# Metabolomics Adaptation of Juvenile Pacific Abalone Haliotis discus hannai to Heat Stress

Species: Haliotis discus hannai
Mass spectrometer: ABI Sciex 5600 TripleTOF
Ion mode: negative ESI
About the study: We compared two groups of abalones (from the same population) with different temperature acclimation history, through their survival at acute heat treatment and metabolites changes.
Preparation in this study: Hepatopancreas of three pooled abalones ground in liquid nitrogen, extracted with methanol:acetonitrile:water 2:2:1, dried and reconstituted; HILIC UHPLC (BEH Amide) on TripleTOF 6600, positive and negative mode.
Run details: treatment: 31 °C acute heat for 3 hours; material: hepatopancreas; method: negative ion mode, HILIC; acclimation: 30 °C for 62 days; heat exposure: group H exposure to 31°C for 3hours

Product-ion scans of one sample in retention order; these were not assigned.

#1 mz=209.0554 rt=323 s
59.0150 : 100 | 61.9890 : 100 | 75.0053 : 100 | 79.9614 : 100 | 124.0105 : 100 | 63.9629 : 50 | 72.9926 : 50 | 96.0190 : 50 | 112.0165 : 50 | 124.9717 : 50

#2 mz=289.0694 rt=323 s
59.0139 : 100 | 61.9879 : 100 | 109.0161 : 100 | 85.0281 : 50 | 87.0118 : 50 | 100.0370 : 50 | 108.0119 : 50 | 124.0027 : 50 | 125.0298 : 50 | 207.0511 : 50

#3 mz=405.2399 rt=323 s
61.9879 : 100 | 165.0695 : 75 | 193.1011 : 75 | 108.0163 : 50 | 114.0530 : 50 | 342.1950 : 50 | 80.9610 : 25 | 99.0472 : 25 | 124.0402 : 25 | 141.0134 : 25

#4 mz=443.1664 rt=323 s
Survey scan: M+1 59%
61.9902 : 100 | 365.2120 : 100 | 58.0270 : 50 | 59.0171 : 50 | 108.0104 : 50 | 113.0347 : 50 | 127.0476 : 50 | 181.0529 : 50 | 243.1367 : 50 | 383.1961 : 50

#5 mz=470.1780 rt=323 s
61.9879 : 100 | 203.0086 : 74 | 135.0339 : 18 | 108.0133 : 9 | 124.0042 : 9 | 265.0464 : 9 | 95.9832 : 4 | 113.0257 : 4 | 127.0508 : 4 | 142.0483 : 4

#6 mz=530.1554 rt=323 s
61.9868 : 100 | 419.0759 : 26 | 135.0273 : 18 | 195.0019 : 18 | 200.0541 : 18 | 275.0873 : 18 | 500.2398 : 18 | 108.0075 : 9 | 163.0248 : 9 | 325.1386 : 9

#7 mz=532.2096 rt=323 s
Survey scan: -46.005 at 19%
124.0105 : 100 | 78.9181 : 52 | 108.0119 : 52 | 469.3116 : 52 | 61.9879 : 35 | 179.0541 : 35 | 101.0205 : 17 | 119.0333 : 17 | 171.0760 : 17 | 202.0706 : 17

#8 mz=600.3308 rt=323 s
582.2896 : 100 | 452.1788 : 67 | 61.9902 : 33 | 143.0449 : 33 | 207.0431 : 33 | 242.0729 : 33 | 355.1707 : 33 | 469.0712 : 33 | 469.3116 : 33 | 488.2214 : 33

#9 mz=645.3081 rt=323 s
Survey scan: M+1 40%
627.2574 : 100 | 124.0074 : 20 | 205.0843 : 20 | 236.0673 : 20 | 481.2136 : 20 | 565.1502 : 20 | 582.2930 : 20 | 585.1960 : 20 | 597.2407 : 20 | 600.2840 : 20

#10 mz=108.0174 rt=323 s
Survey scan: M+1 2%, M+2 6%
63.9640 : 100 | 64.9694 : 3

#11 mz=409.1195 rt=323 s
59.0139 : 100 | 87.0117 : 100 | 124.0089 : 100 | 177.0345 : 100 | 61.9846 : 50 | 108.0148 : 50 | 137.9843 : 50 | 181.0434 : 50 | 200.0381 : 50 | 223.1010 : 50

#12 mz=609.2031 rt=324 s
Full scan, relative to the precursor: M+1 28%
108.0192 : 100 | 124.0089 : 100 | 142.0516 : 100 | 385.1130 : 100 | 500.1643 : 100 | 61.9868 : 86 | 173.0132 : 86 | 180.0766 : 86 | 185.0111 : 86 | 199.0337 : 86

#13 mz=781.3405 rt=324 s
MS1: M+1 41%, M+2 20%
481.2043 : 100 | 609.1791 : 80 | 425.1535 : 40 | 601.2346 : 40 | 108.0162 : 20 | 241.0158 : 20 | 523.1613 : 20 | 541.2280 : 20 | 559.2391 : 20 | 672.2714 : 20

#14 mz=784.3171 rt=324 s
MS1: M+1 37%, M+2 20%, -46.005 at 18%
61.9890 : 100 | 781.3008 : 40 | 181.0453 : 20 | 425.1332 : 20 | 481.1981 : 20 | 64.9694 : 17 | 108.0089 : 17 | 153.9813 : 17 | 170.0775 : 17 | 173.1038 : 17

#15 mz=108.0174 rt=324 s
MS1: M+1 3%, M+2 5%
63.9640 : 100 | 64.9694 : 4

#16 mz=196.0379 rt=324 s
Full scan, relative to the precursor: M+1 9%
79.9576 : 100 | 124.0058 : 61 | 63.9618 : 12 | 106.9832 : 9 | 80.9597 : 6 | 109.0000 : 6 | 152.0361 : 6 | 107.9827 : 3 | 64.9728 : 3 | 75.0114 : 3

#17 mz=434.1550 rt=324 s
108.0133 : 100 | 61.9879 : 24 | 63.9618 : 24 | 371.2335 : 19 | 163.0625 : 15 | 64.9705 : 10 | 89.0276 : 10 | 124.0120 : 10 | 154.0563 : 10 | 170.0427 : 10

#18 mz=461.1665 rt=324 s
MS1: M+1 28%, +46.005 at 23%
108.0119 : 100 | 59.0139 : 67 | 63.9640 : 27 | 124.0026 : 27 | 130.0510 : 27 | 149.0481 : 27 | 251.0803 : 27 | 64.9750 : 13 | 85.0319 : 13 | 89.0276 : 13

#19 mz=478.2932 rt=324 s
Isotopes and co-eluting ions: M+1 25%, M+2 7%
108.0119 : 100 | 63.9629 : 10 | 279.1156 : 5 | 147.0577 : 3 | 369.2542 : 3

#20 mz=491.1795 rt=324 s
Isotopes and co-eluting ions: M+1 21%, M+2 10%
108.0119 : 100 | 161.0481 : 40 | 130.0510 : 36 | 63.9629 : 19 | 220.0823 : 18 | 101.0233 : 12 | 64.9716 : 8 | 202.0746 : 8 | 143.0348 : 5 | 262.1009 : 5

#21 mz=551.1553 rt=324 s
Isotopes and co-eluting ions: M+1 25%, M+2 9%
108.0119 : 100 | 96.9562 : 67 | 181.0529 : 67 | 251.0758 : 67 | 101.0276 : 33 | 130.0510 : 33 | 161.0427 : 33 | 180.0332 : 33 | 220.0740 : 33 | 549.3795 : 33

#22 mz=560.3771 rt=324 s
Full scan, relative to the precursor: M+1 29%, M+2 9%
108.0104 : 100 | 63.9629 : 11 | 64.9694 : 3 | 551.1101 : 3 | 451.3304 : 2

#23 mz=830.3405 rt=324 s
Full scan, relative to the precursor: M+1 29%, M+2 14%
108.0133 : 100 | 481.1827 : 78 | 601.2311 : 53 | 559.2224 : 20 | 64.9716 : 15 | 425.1709 : 15 | 63.9640 : 10 | 541.2051 : 10 | 703.2603 : 10 | 475.9258 : 5

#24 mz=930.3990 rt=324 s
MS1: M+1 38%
108.0119 : 100 | 161.0481 : 38 | 675.2698 : 38 | 321.1170 : 30 | 515.2139 : 23 | 821.3128 : 23 | 830.2982 : 23 | 63.9663 : 15 | 145.0520 : 15 | 277.0814 : 15

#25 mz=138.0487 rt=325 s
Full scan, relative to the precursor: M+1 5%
79.9564 : 100 | 80.9661 : 36 | 41.0175 : 16 | 42.0053 : 8 | 45.9978 : 8 | 66.0374 : 8 | 94.0340 : 8 | 40.0202 : 4 | 76.9740 : 4 | 108.0193 : 4

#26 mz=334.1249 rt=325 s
87.0092 : 100 | 88.0149 : 24 | 61.9869 : 15 | 98.0637 : 12 | 99.0654 : 9 | 59.0161 : 7 | 100.0399 : 7 | 101.0474 : 7 | 170.0520 : 7 | 171.0485 : 7

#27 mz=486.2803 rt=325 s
451.2234 : 100 | 61.9924 : 50 | 108.0149 : 50 | 145.0623 : 50 | 181.0492 : 50 | 190.0087 : 50 | 226.1192 : 50 | 469.1932 : 50 | 87.0040 : 25 | 125.0362 : 25

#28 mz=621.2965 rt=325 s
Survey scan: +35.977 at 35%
251.0783 : 100 | 319.1133 : 100 | 87.0092 : 40 | 108.0134 : 40 | 124.0027 : 40 | 191.0601 : 40 | 216.0546 : 40 | 168.9962 : 20 | 366.1689 : 20 | 367.1727 : 20

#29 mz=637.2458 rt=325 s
108.0134 : 100 | 438.1578 : 100 | 247.1325 : 21 | 305.1388 : 21 | 385.1520 : 21 | 528.3044 : 21 | 61.9935 : 11 | 124.0106 : 11 | 179.0373 : 11 | 202.0887 : 11

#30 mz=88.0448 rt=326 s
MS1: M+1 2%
88.0452 : 100 | 44.9997 : 80 | 71.0144 : 40 | 42.0017 : 17
